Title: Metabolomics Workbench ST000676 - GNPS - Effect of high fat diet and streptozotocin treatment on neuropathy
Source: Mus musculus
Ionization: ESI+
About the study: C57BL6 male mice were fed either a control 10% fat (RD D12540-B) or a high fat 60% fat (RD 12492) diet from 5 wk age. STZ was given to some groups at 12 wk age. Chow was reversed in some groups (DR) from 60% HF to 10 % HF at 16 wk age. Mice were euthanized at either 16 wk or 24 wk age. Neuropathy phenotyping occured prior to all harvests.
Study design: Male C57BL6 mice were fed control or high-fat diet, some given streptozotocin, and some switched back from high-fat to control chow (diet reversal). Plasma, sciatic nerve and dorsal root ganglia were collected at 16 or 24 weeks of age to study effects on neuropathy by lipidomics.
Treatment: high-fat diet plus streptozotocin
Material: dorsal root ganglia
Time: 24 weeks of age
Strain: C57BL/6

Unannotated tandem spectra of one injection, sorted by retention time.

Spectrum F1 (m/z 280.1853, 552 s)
Mass	INTENSITY %
93.0353	1
121.0286	5
122.0319	4
149.0236	98
150.0268	100
205.0859	6
206.0902	15

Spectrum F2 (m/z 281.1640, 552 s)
Mass	INTENSITY %
57.0714	1
66.0444	1
94.0383	1
121.0281	5
122.0319	5
123.0337	3
149.0235	51
150.0266	82
151.0285	100
205.0860	3
206.0886	6
207.0898	20
281.1655	28

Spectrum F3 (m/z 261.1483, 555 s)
Mass	INTENSITY %
98.9766	100
99.9765	78
121.0905	24
140.0036	45
159.0349	41
160.0124	68
160.0472	61
177.0757	7
184.1028	7
219.0785	32
226.1902	16

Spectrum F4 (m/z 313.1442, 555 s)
Mass	INTENSITY %
57.0746	2
59.0611	1
65.0416	3
91.0554	77
121.0258	5
137.1367	2
149.0228	100
205.0871	26
212.1277	1
222.1108	2
239.0761	8
253.1456	1
253.2287	1
278.1539	2
295.2346	3
313.1467	62

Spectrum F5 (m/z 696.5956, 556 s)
Mass	INTENSITY %
132.1368	1
265.2517	1
313.2767	1
339.2882	23
341.3054	1
395.3500	1
397.3677	27
581.5334	1
661.6085	51
679.6299	3
696.5995	100

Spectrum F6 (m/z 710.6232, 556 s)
Mass	INTENSITY %
74.0975	1
88.1104	1
265.2462	1
409.3319	32
411.3412	23
437.3387	1
437.3582	2
437.3792	1
465.3906	1
521.4542	1
523.4750	6
549.4731	1
551.4965	1
577.5215	5
605.5439	23
605.5745	5
665.4282	2
665.4628	1
674.6873	2
675.5481	3
692.6122	1
692.6711	4
692.7009	4
710.6308	100

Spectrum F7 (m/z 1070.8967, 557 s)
Mass	INTENSITY %
413.2659	68
414.2711	1
663.4297	2
663.4534	5
679.6100	1
680.4532	2
680.4782	2
680.6133	86
988.8270	2
1070.8817	100

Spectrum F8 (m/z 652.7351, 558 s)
Mass	INTENSITY %
88.1139	12
89.1149	3
102.1358	2
265.2769	2
285.2947	1
301.1319	3
301.1458	5
323.3432	2
339.2887	8
356.3886	2
367.3250	5
369.3314	4
374.3403	1
412.4528	2
549.3068	4
549.3389	2
550.5884	1
564.6061	23
565.6113	100
565.6573	2
594.5845	1
594.6110	1
594.6573	5
616.6136	2
617.4778	1
634.6433	11
635.3852	3
635.6316	7

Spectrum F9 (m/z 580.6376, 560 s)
Mass	INTENSITY %
59.0618	2
284.3298	1
301.1386	35
302.1443	34
522.5573	1
562.6234	3
563.5791	1
578.7885	1
580.6347	100

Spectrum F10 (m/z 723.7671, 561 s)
Mass	INTENSITY %
59.0628	3
88.1132	6
337.2685	5
338.2741	4
339.2852	10
340.2913	10
423.3689	3
423.3947	5
424.3852	15
425.4016	8
426.3925	4
426.4073	3
495.2693	12
551.3314	13
591.3793	2
607.3978	29
608.3785	3
625.5119	3
636.6691	3
663.4545	100
664.4420	3
664.4808	2
664.6035	3
688.6316	65
705.5446	3
706.4936	11
706.6563	4
723.7694	32

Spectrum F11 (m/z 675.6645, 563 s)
Mass	INTENSITY %
360.3524	15
640.6282	100
658.6395	3
675.6602	17

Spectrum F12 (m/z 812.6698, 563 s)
Mass	INTENSITY %
149.1352	1
184.0744	4
197.0813	11
207.9987	7
264.2699	5
311.2298	2
341.3078	2
467.4128	4
535.3824	1
539.4011	3
595.4653	1
601.5136	1
605.5463	3
614.6380	1
625.5378	1
627.5377	16
629.5477	1
632.6187	4
632.6462	4
650.6515	2
710.3849	1
725.4915	3
727.6122	2
750.6337	1
753.5255	1
794.6835	16
795.6292	11
812.6641	100

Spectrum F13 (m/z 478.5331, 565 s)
Mass	INTENSITY %
88.1135	100
478.5347	66

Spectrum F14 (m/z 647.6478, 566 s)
Mass	INTENSITY %
197.0807	5
291.1133	9
310.3358	6
338.3463	4
347.1819	11
368.4165	5
369.4310	9
385.2381	7
441.2933	28
591.3679	7
591.4074	5
606.6554	21
629.6225	7
630.5996	6
647.6517	100

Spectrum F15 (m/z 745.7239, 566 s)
Mass	INTENSITY %
59.0604	2
59.0675	4
88.1153	2
184.0765	2
222.0501	2
354.4084	46
355.4146	38
389.3123	5
390.3197	6
466.5397	17
467.5359	18
467.5592	5
604.5190	12
604.5399	29
630.5587	16
630.5826	4
647.4723	3
647.4992	2
667.4544	2
685.4355	5
685.4583	3
687.6723	10
687.6925	9
710.6525	9
727.6175	6
727.7199	7
728.6699	10
745.7305	100

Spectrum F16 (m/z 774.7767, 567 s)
Mass	INTENSITY %
88.1137	7
184.0735	19
282.2807	3
338.2966	3
338.3400	8
339.2895	38
382.4297	4
382.4464	5
383.4422	19
384.4478	14
385.2916	3
395.3536	4
495.5818	2
496.2827	2
506.2875	3
589.5228	5
589.5604	3
633.5822	10
659.5917	23
659.6263	5
662.3882	4
676.5906	2
686.6764	2
687.6752	23
715.4660	3
731.5003	4
756.6070	14
774.7769	100

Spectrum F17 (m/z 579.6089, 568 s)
Mass	INTENSITY %
301.1409	100

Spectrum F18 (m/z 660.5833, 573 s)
Mass	INTENSITY %
382.4406	100
480.5495	4
625.4764	1
643.5646	2

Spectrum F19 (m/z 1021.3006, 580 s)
Mass	INTENSITY %
59.0642	4
239.2388	1
264.2721	2
383.2693	1
576.5938	2
577.5589	1
602.5881	3
603.5820	2
604.5840	1
620.5818	2
631.6399	1
961.5767	1
1002.8397	1
1002.8631	1
1002.8930	1
1003.8803	12
1018.5922	1
1021.3087	100

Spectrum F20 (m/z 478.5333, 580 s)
Mass	INTENSITY %
88.1135	100
478.5333	38

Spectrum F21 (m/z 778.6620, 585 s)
Mass	INTENSITY %
193.0152	2
209.0103	1
221.0476	14
237.0472	3
461.2899	4
473.3307	20
479.4177	2
481.4203	3
491.3297	2
505.4209	3
507.4406	6
521.4532	5
535.4681	5
549.4831	2
577.5217	4
605.5575	1
663.6174	1
691.6841	2
701.5619	1
713.5705	5
725.5872	3
725.6219	6
731.5948	2
743.6200	66
760.6522	2
761.6044	2
761.6329	4
778.6644	100

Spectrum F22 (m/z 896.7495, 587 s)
Mass	INTENSITY %
184.0737	1
207.9992	3
467.3752	4
477.3959	1
481.3445	1
483.3719	1
493.3958	1
505.3994	1
506.5660	15
549.4855	2
551.5005	3
577.5145	3
598.4910	2
599.4947	2
599.5275	1
600.5055	1
601.5260	1
653.5554	1
689.6195	1
689.6490	2
711.6329	3
751.6674	1
809.6089	1
836.6885	2
837.6335	2
879.7025	1
879.7430	2
896.7526	100

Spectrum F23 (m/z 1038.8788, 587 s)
Mass	INTENSITY %
264.2707	3
339.2896	1
574.5387	1
590.6017	2
592.5583	2
594.5681	2
602.5802	12
604.5975	3
612.5817	2
620.5964	17
630.6098	3
638.6157	2
739.6301	2
874.7016	2
985.7458	30
1003.7261	2
1003.7581	5
1003.8286	1
1020.8789	100
1021.8675	1
1038.8787	75

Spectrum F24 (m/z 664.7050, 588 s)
Mass	INTENSITY %
59.0625	5
284.2954	8
384.1399	8
439.1995	5
440.2007	12
495.2498	8
495.2718	19
496.2682	49
496.3125	4
549.4772	4
549.4901	8
551.3322	8
552.3305	66
606.6519	53
606.6986	4
607.3723	5
607.4003	14
608.3963	85
629.5161	8
629.5515	4
629.6158	4
629.6495	11
629.6857	6
646.6052	10
647.4285	5
647.6636	15
647.7016	5
664.7084	100

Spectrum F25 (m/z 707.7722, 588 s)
Mass	INTENSITY %
88.1147	5
102.1303	8
184.0695	3
256.2648	3
284.2933	15
313.3370	5
340.3591	2
370.3665	1
429.2447	9
592.5549	13
606.6430	25
606.6669	30
620.6643	100
647.6039	7
689.7318	17
690.5660	7
690.7348	5

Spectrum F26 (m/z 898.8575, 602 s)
Mass	INTENSITY %
261.2213	2
262.2249	2
263.2341	3
264.2413	2
319.2652	1
337.2745	2
338.2765	2
339.2841	1
508.5811	75
574.4888	1
575.4953	1
597.4885	7
598.4906	21
599.4991	50
600.5064	90
601.5096	100
602.5209	22
603.5240	24
626.5199	2
627.5225	2
863.7386	8
880.7454	3
881.7496	87
895.9042	3

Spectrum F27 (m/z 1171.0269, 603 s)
Mass	INTENSITY %
59.0633	2
508.5809	100
1114.9094	3
1171.0312	59

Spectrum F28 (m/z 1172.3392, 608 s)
Mass	INTENSITY %
59.0623	2
508.5843	21
509.5585	1
509.5853	12
509.6170	2
522.5887	2
523.5884	3
523.6276	1
524.6211	1
534.6272	1
851.6864	3
852.7103	2
1089.5692	1
1114.9066	3
1172.3411	100

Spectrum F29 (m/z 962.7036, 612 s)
Mass	INTENSITY %
640.4904	1
877.7295	41
880.7018	1
880.7382	4
903.7596	1
904.7432	40
904.8986	1
918.6977	1
927.7906	2
945.8092	1
962.7072	100

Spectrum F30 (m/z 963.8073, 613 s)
Mass	INTENSITY %
59.0633	4
599.5073	2
599.5322	1
601.5034	1
602.5209	2
621.4767	1
622.4870	1
623.4734	1
685.4011	1
685.4277	2
685.4557	3
877.7386	3
878.7338	68
878.7936	1
881.6931	1
881.7219	1
903.7339	54
905.7437	31
905.8117	2
946.7949	1
960.6013	1
960.6371	1
963.8051	100
